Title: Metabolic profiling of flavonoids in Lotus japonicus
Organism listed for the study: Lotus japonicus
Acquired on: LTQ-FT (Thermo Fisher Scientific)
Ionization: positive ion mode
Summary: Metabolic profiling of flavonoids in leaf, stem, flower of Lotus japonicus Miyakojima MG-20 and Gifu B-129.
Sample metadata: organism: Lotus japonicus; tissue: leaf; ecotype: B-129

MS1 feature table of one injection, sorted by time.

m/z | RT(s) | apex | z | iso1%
235.180 | 33 | 8.2e3 | - | -
309.997 | 33 | 7.9e3 | 1 | 14
376.038 | 41 | 1.4e4 | - | -
309.997 | 41 | 1.1e4 | - | -
378.035 | 45 | 1.4e4 | - | -
308.000 | 45 | 1.1e4 | - | -
235.180 | 49 | 1.2e4 | - | -
235.180 | 55 | 1.0e4 | - | -
235.180 | 66 | 1.1e4 | - | -
308.000 | 66 | 1.0e4 | - | -
376.038 | 69 | 1.6e4 | - | -
378.035 | 69 | 1.6e4 | - | -
308.000 | 80 | 1.2e4 | - | -
271.188 | 88 | 1.3e4 | - | -
308.000 | 88 | 1.2e4 | - | -
376.038 | 94 | 1.5e4 | - | -
308.000 | 97 | 1.1e4 | - | -
609.267 | 97 | 1.0e4 | 1 | 35
376.038 | 103 | 1.5e4 | - | -
235.180 | 106 | 1.2e4 | 1 | 17
309.997 | 107 | 1.1e4 | 1 | 14
308.000 | 118 | 1.2e4 | - | -
309.997 | 121 | 1.1e4 | - | -
540.612 | 122 | 8.5e3 | - | -
378.035 | 125 | 1.5e4 | - | -
308.000 | 135 | 1.3e4 | - | -
309.997 | 135 | 1.2e4 | - | -
376.038 | 144 | 1.7e4 | - | -
271.188 | 145 | 1.0e4 | - | -
235.180 | 150 | 1.3e4 | - | -
309.997 | 150 | 1.0e4 | - | -
308.000 | 156 | 1.1e4 | - | -
235.180 | 160 | 1.2e4 | 1 | 15
308.000 | 173 | 1.1e4 | - | -
376.038 | 175 | 1.4e4 | - | -
308.000 | 176 | 9.8e3 | - | -
235.180 | 179 | 1.2e4 | 1 | 17
271.188 | 180 | 9.1e3 | 1 | 20
308.000 | 183 | 1.1e4 | - | -
376.038 | 193 | 1.5e4 | - | -
308.000 | 201 | 1.0e4 | - | -
271.188 | 201 | 1.0e4 | - | -
378.035 | 202 | 1.6e4 | - | -
1123.632 | 205 | 7.5e3 | - | -
1125.682 | 206 | 1.6e4 | - | -
308.000 | 207 | 1.1e4 | - | -
271.188 | 216 | 1.0e4 | 1 | 13
249.206 | 217 | 1.5e4 | 1 | 11
816.984 | 229 | 1.3e4 | - | -
308.000 | 229 | 1.1e4 | 1 | 15
235.180 | 232 | 1.2e4 | - | -
814.987 | 234 | 1.3e4 | - | -
376.038 | 239 | 1.6e4 | - | -
249.206 | 239 | 1.4e4 | - | -
309.997 | 239 | 1.2e4 | 1 | 13
235.180 | 241 | 1.1e4 | - | -
308.000 | 241 | 1.0e4 | - | -
1102.697 | 246 | 1.3e4 | - | -
249.206 | 246 | 1.3e4 | 1 | 15
376.038 | 247 | 1.5e4 | - | -
308.000 | 247 | 1.1e4 | 1 | 15
309.997 | 257 | 1.1e4 | - | -
308.000 | 259 | 9.7e3 | - | -
1101.693 | 262 | 1.7e4 | - | -
811.918 | 269 | 1.0e4 | - | -
271.188 | 272 | 8.1e3 | - | -
309.998 | 273 | 9.9e3 | - | -
271.188 | 277 | 8.1e3 | - | -
308.000 | 283 | 8.5e3 | - | -
553.261 | 284 | 1.0e4 | - | -
296.970 | 284 | 8.5e3 | - | -
570.325 | 285 | 1.0e4 | - | -
280.992 | 285 | 7.5e3 | - | -
333.158 | 287 | 2.0e4 | 1 | 17
255.944 | 289 | 8.8e3 | - | -
257.977 | 291 | 1.2e4 | - | -
570.826 | 291 | 7.7e3 | - | -
507.871 | 292 | 1.1e4 | - | -
369.924 | 292 | 8.9e3 | - | -
499.882 | 293 | 2.6e4 | - | -
385.902 | 293 | 2.2e4 | - | -
572.850 | 293 | 1.6e4 | 2 | 42
694.819 | 293 | 1.2e4 | - | -
255.944 | 294 | 8.8e3 | - | -
280.993 | 296 | 2.2e4 | - | -
588.813 | 296 | 1.4e4 | - | -
406.415 | 296 | 9.6e3 | - | -
362.886 | 296 | 8.7e3 | - | -
291.111 | 296 | 7.5e3 | - | -
528.384 | 297 | 1.6e4 | - | -
458.856 | 297 | 1.6e4 | - | -
759.797 | 297 | 1.4e4 | - | -
815.991 | 297 | 8.5e3 | - | -
426.928 | 298 | 1.3e4 | - | -
702.807 | 298 | 1.0e4 | 2 | 59
333.158 | 299 | 2.7e4 | - | -
474.833 | 299 | 1.8e4 | - | -
645.818 | 299 | 1.4e4 | - | -
471.394 | 299 | 1.4e4 | - | -
718.771 | 299 | 1.2e4 | - | -
536.373 | 299 | 1.1e4 | - | -
695.320 | 299 | 7.6e3 | - | -
814.987 | 300 | 2.8e4 | - | -
816.984 | 300 | 2.1e4 | 1 | 30
296.971 | 300 | 2.0e4 | - | -
564.861 | 300 | 2.0e4 | - | -
463.405 | 300 | 1.8e4 | - | -
273.955 | 300 | 1.2e4 | - | -
604.791 | 300 | 1.1e4 | - | -
613.863 | 300 | 1.0e4 | - | -
455.417 | 300 | 9.5e3 | - | -
580.839 | 300 | 9.2e3 | - | -
637.828 | 300 | 8.6e3 | - | -
702.794 | 300 | 7.6e3 | - | -
257.977 | 301 | 1.8e4 | - | -
255.944 | 301 | 1.3e4 | - | -
398.426 | 301 | 1.2e4 | - | -
812.989 | 301 | 1.0e4 | - | -
333.158 | 303 | 2.5e4 | 1 | 25
265.015 | 303 | 1.4e4 | - | -
432.885 | 304 | 1.1e4 | - | -
317.181 | 305 | 9.2e3 | - | -
427.874 | 309 | 9.2e3 | - | -
435.863 | 312 | 9.2e3 | - | -
367.906 | 312 | 7.8e3 | - | -
432.885 | 314 | 1.1e4 | - | -
265.015 | 315 | 1.2e4 | - | -
257.976 | 315 | 8.2e3 | - | -
610.284 | 316 | 2.2e4 | - | -
364.928 | 316 | 8.4e3 | - | -
401.405 | 317 | 9.7e3 | - | -
466.383 | 318 | 9.1e3 | - | -
816.984 | 319 | 2.6e4 | - | -
818.981 | 319 | 1.5e4 | - | -
480.984 | 319 | 1.2e4 | - | -
812.990 | 319 | 1.1e4 | - | -
296.971 | 320 | 2.2e4 | - | -
273.954 | 320 | 1.1e4 | - | -
570.325 | 320 | 1.1e4 | 2 | 85
507.871 | 320 | 9.8e3 | - | -
257.977 | 321 | 1.8e4 | - | -
572.850 | 321 | 9.2e3 | - | -
499.882 | 321 | 1.8e4 | - | -
629.840 | 321 | 1.5e4 | - | -
406.415 | 321 | 1.3e4 | - | -
255.944 | 321 | 1.2e4 | - | -
528.384 | 321 | 9.7e3 | - | -
458.856 | 321 | 9.3e3 | - | -
385.902 | 322 | 2.0e4 | - | -
515.860 | 322 | 1.9e4 | - | -
471.394 | 322 | 1.3e4 | - | -
645.817 | 322 | 1.2e4 | - | -
426.929 | 322 | 1.1e4 | - | -
604.791 | 322 | 8.8e3 | - | -
478.986 | 322 | 7.9e3 | - | -
815.991 | 322 | 7.5e3 | - | -
463.405 | 323 | 1.3e4 | - | -
474.833 | 323 | 1.2e4 | - | -
250.939 | 323 | 8.9e3 | - | -
291.111 | 323 | 8.2e3 | - | -
317.181 | 323 | 7.9e3 | - | -
447.139 | 323 | 7.7e3 | - | -
536.373 | 323 | 7.7e3 | - | -
255.944 | 324 | 9.3e3 | - | -
265.015 | 324 | 7.5e3 | - | -
265.016 | 330 | 9.5e3 | - | -
242.000 | 330 | 8.8e3 | - | -
271.188 | 332 | 1.4e4 | - | -
1123.677 | 334 | 8.0e3 | - | -
280.818 | 337 | 1.1e4 | - | -
432.767 | 339 | 1.2e4 | - | -
438.712 | 340 | 1.3e4 | - | -
592.659 | 340 | 1.1e4 | - | -
440.710 | 340 | 1.1e4 | - | -
598.604 | 340 | 1.0e4 | - | -
590.661 | 340 | 9.4e3 | - | -
682.565 | 340 | 9.2e3 | - | -
514.642 | 340 | 8.3e3 | - | -
680.568 | 340 | 7.9e3 | - | -
834.514 | 340 | 7.7e3 | - | -
506.700 | 340 | 7.7e3 | - | -
684.563 | 340 | 7.6e3 | - | -
508.697 | 340 | 7.5e3 | - | -
608.633 | 341 | 2.5e4 | - | -
524.671 | 341 | 2.3e4 | - | -
364.780 | 341 | 2.2e4 | - | -
606.635 | 341 | 2.1e4 | - | -
522.674 | 341 | 2.1e4 | - | -
690.596 | 341 | 1.9e4 | - | -
280.818 | 341 | 1.7e4 | - | -
760.581 | 341 | 1.4e4 | - | -
766.527 | 341 | 1.4e4 | - | -
676.620 | 341 | 1.2e4 | - | -
850.487 | 341 | 1.2e4 | - | -
758.584 | 341 | 1.1e4 | - | -
610.630 | 341 | 1.1e4 | - | -
674.623 | 341 | 1.0e4 | - | -
934.449 | 341 | 1.0e4 | - | -
852.485 | 341 | 1.0e4 | - | -
768.524 | 341 | 9.2e3 | - | -
928.504 | 341 | 9.0e3 | - | -
526.669 | 341 | 8.7e3 | - | -
762.579 | 341 | 8.4e3 | - | -
842.545 | 341 | 8.0e3 | - | -
918.475 | 341 | 7.7e3 | - | -
776.555 | 342 | 2.4e4 | - | -
450.739 | 342 | 2.4e4 | - | -
692.594 | 342 | 2.3e4 | - | -
516.729 | 342 | 1.9e4 | - | -
860.516 | 342 | 1.8e4 | - | -
774.558 | 342 | 1.6e4 | - | -
684.651 | 342 | 1.6e4 | - | -
536.698 | 342 | 1.5e4 | - | -
602.688 | 342 | 1.5e4 | - | -
768.613 | 342 | 1.5e4 | - | -
600.690 | 342 | 1.5e4 | - | -
944.477 | 342 | 1.5e4 | - | -
686.649 | 342 | 1.3e4 | - | -
778.553 | 342 | 1.2e4 | - | -
694.592 | 342 | 1.2e4 | - | -
518.726 | 342 | 1.2e4 | - | -
858.519 | 342 | 1.2e4 | - | -
844.542 | 342 | 1.1e4 | - | -
862.514 | 342 | 8.5e3 | - | -
366.778 | 342 | 8.3e3 | - | -
926.507 | 342 | 8.1e3 | - | -
946.475 | 342 | 8.0e3 | - | -
942.481 | 342 | 7.8e3 | - | -
868.547 | 343 | 2.6e4 | - | -
852.574 | 343 | 1.8e4 | - | -
854.571 | 343 | 1.6e4 | - | -
770.611 | 343 | 1.5e4 | - | -
788.582 | 343 | 1.4e4 | - | -
704.621 | 343 | 1.4e4 | - | -
872.543 | 343 | 1.3e4 | - | -
206.886 | 343 | 1.2e4 | - | -
620.659 | 343 | 1.2e4 | - | -
938.533 | 343 | 1.2e4 | - | -
1038.468 | 343 | 1.0e4 | - | -
936.535 | 343 | 9.9e3 | - | -
772.608 | 343 | 9.8e3 | - | -
274.873 | 343 | 8.7e3 | - | -
532.692 | 343 | 7.7e3 | - | -
956.504 | 343 | 7.5e3 | - | -
694.680 | 344 | 2.7e4 | - | -
778.641 | 344 | 2.7e4 | - | -
954.507 | 344 | 2.0e4 | - | -
964.536 | 344 | 1.9e4 | - | -
862.603 | 344 | 1.9e4 | - | -
583.758 | 344 | 1.7e4 | - | -
696.678 | 344 | 1.7e4 | - | -
952.509 | 344 | 1.6e4 | - | -
528.756 | 344 | 1.6e4 | - | -
358.835 | 344 | 1.4e4 | - | -
714.650 | 344 | 1.4e4 | - | -
780.639 | 344 | 1.4e4 | - | -
612.717 | 344 | 1.3e4 | - | -
946.564 | 344 | 1.3e4 | - | -
751.680 | 344 | 1.2e4 | - | -
667.719 | 344 | 1.2e4 | - | -
374.804 | 344 | 1.2e4 | - | -
630.689 | 344 | 1.1e4 | - | -
882.572 | 344 | 1.1e4 | - | -
544.719 | 344 | 1.1e4 | - | -
271.366 | 344 | 1.0e4 | - | -
948.562 | 344 | 1.0e4 | - | -
462.766 | 344 | 1.0e4 | - | -
499.796 | 344 | 9.8e3 | - | -
444.794 | 344 | 9.8e3 | - | -
460.761 | 344 | 8.1e3 | - | -
229.385 | 344 | 7.6e3 | - | -
585.756 | 344 | 7.5e3 | - | -
880.574 | 345 | 2.7e4 | - | -
962.537 | 345 | 2.2e4 | - | -
542.721 | 345 | 2.2e4 | - | -
546.728 | 345 | 2.1e4 | - | -
458.763 | 345 | 1.9e4 | - | -
864.600 | 345 | 1.5e4 | - | -
798.611 | 345 | 1.3e4 | - | -
1048.497 | 345 | 1.1e4 | - | -
603.766 | 345 | 9.2e3 | - | -
769.691 | 345 | 8.3e3 | - | -
660.758 | 346 | 2.6e4 | - | -
712.740 | 346 | 2.2e4 | - | -
796.702 | 346 | 2.1e4 | - | -
576.796 | 346 | 2.0e4 | - | -
744.719 | 346 | 1.9e4 | - | -
828.680 | 346 | 1.8e4 | - | -
601.768 | 346 | 1.7e4 | - | -
612.805 | 346 | 1.5e4 | - | -
714.738 | 346 | 1.3e4 | - | -
662.756 | 346 | 1.3e4 | - | -
798.700 | 346 | 1.2e4 | - | -
830.678 | 346 | 1.1e4 | - | -
880.663 | 346 | 1.0e4 | - | -
517.807 | 346 | 9.3e3 | - | -
433.846 | 346 | 8.8e3 | - | -
788.671 | 346 | 8.4e3 | - | -
746.805 | 347 | 2.1e4 | - | -
492.835 | 347 | 1.9e4 | - | -
546.816 | 347 | 1.8e4 | - | -
714.827 | 347 | 1.6e4 | - | -
408.874 | 347 | 1.6e4 | - | -
462.855 | 347 | 1.5e4 | - | -
292.934 | 347 | 1.4e4 | - | -
746.717 | 347 | 1.3e4 | - | -
716.825 | 347 | 1.2e4 | - | -
378.893 | 347 | 1.1e4 | - | -
618.750 | 347 | 1.1e4 | - | -
687.816 | 347 | 1.0e4 | - | -
578.795 | 347 | 9.3e3 | - | -
620.748 | 347 | 9.2e3 | - | -
349.884 | 347 | 7.7e3 | - | -
546.904 | 348 | 1.4e4 | - | -
462.943 | 348 | 1.3e4 | - | -
662.844 | 348 | 1.2e4 | - | -
830.768 | 348 | 9.7e3 | - | -
494.922 | 349 | 2.4e4 | - | -
780.871 | 349 | 2.1e4 | - | -
664.931 | 349 | 1.6e4 | - | -
324.912 | 349 | 9.3e3 | - | -
610.862 | 350 | 2.5e4 | 1 | 15
456.966 | 350 | 2.3e4 | - | -
896.810 | 350 | 1.1e4 | - | -
594.887 | 350 | 8.0e3 | - | -
858.855 | 351 | 1.8e4 | 1 | 20
1106.848 | 351 | 1.1e4 | - | -
556.932 | 351 | 8.3e3 | - | -
718.015 | 351 | 7.7e3 | - | -
820.899 | 352 | 2.7e4 | 1 | 19
782.943 | 352 | 2.4e4 | 1 | 18
286.956 | 352 | 2.0e4 | - | -
1068.892 | 352 | 1.4e4 | - | -
1030.937 | 352 | 8.4e3 | - | -
518.976 | 353 | 1.2e4 | - | -
496.994 | 354 | 1.5e4 | - | -
670.875 | 354 | 9.9e3 | - | -
544.059 | 355 | 8.0e3 | - | -
422.880 | 355 | 7.9e3 | - | -
258.110 | 356 | 1.6e4 | - | -
459.029 | 356 | 1.0e4 | - | -
705.185 | 357 | 1.3e4 | 1 | 25
309.997 | 357 | 9.2e3 | - | -
308.000 | 358 | 1.1e4 | - | -
249.206 | 358 | 8.7e3 | - | -
376.038 | 359 | 1.6e4 | 1 | 16
235.180 | 359 | 1.1e4 | 1 | 19
1101.694 | 360 | 1.3e4 | 1 | 64
1123.676 | 360 | 1.0e4 | 1 | 74
543.132 | 360 | 8.6e3 | - | -
389.165 | 367 | 1.9e4 | 1 | 15
652.229 | 368 | 1.5e4 | 1 | 25
282.107 | 372 | 2.6e4 | - | -
282.105 | 372 | 1.1e4 | 2 | 32
439.142 | 373 | 1.7e4 | 1 | 14
582.251 | 373 | 9.6e3 | 1 | 32
870.308 | 375 | 1.0e4 | 1 | 35
814.281 | 379 | 8.2e3 | 1 | 27
705.184 | 381 | 1.9e4 | 1 | 27
714.293 | 381 | 1.7e4 | 1 | 31
308.000 | 383 | 8.0e3 | - | -
249.206 | 384 | 1.1e4 | - | -
395.095 | 386 | 1.2e4 | - | -
353.084 | 387 | 8.6e3 | - | -
374.166 | 387 | 7.9e3 | - | -
1211.415 | 388 | 9.2e3 | 1 | 49
895.339 | 388 | 7.7e3 | 1 | 37
1227.389 | 389 | 1.6e4 | 1 | 46
293.062 | 389 | 9.7e3 | 1 | 28
1123.676 | 390 | 2.4e4 | 1 | 68
308.000 | 390 | 1.2e4 | - | -
1043.376 | 390 | 7.5e3 | - | -
814.987 | 391 | 2.7e4 | 1 | 29
818.981 | 391 | 1.2e4 | 1 | 29
812.990 | 391 | 9.7e3 | - | -
277.089 | 391 | 8.1e3 | - | -
293.063 | 392 | 2.3e4 | 1 | 12
1139.650 | 392 | 1.7e4 | 1 | 53
531.189 | 392 | 1.0e4 | - | -
272.134 | 392 | 8.6e3 | - | -
733.137 | 393 | 1.1e4 | - | -
370.171 | 394 | 1.9e4 | - | -
249.206 | 394 | 1.1e4 | - | -
619.205 | 394 | 1.1e4 | - | -
365.100 | 394 | 7.6e3 | 1 | 32
308.000 | 395 | 1.2e4 | - | -
837.125 | 395 | 1.0e4 | - | -
458.179 | 395 | 8.5e3 | - | -
738.151 | 396 | 1.4e4 | 1 | 72
875.270 | 397 | 2.3e4 | 2 | 81
723.195 | 397 | 2.1e4 | 1 | 29
309.997 | 397 | 1.1e4 | - | -
712.701 | 397 | 1.0e4 | - | -
522.192 | 397 | 9.5e3 | - | -
1046.328 | 397 | 8.7e3 | - | -
432.171 | 398 | 1.5e4 | - | -
652.229 | 398 | 8.0e3 | - | -
1031.326 | 399 | 1.0e4 | - | -
343.123 | 399 | 1.0e4 | - | -
261.101 | 399 | 9.6e3 | 2 | 22
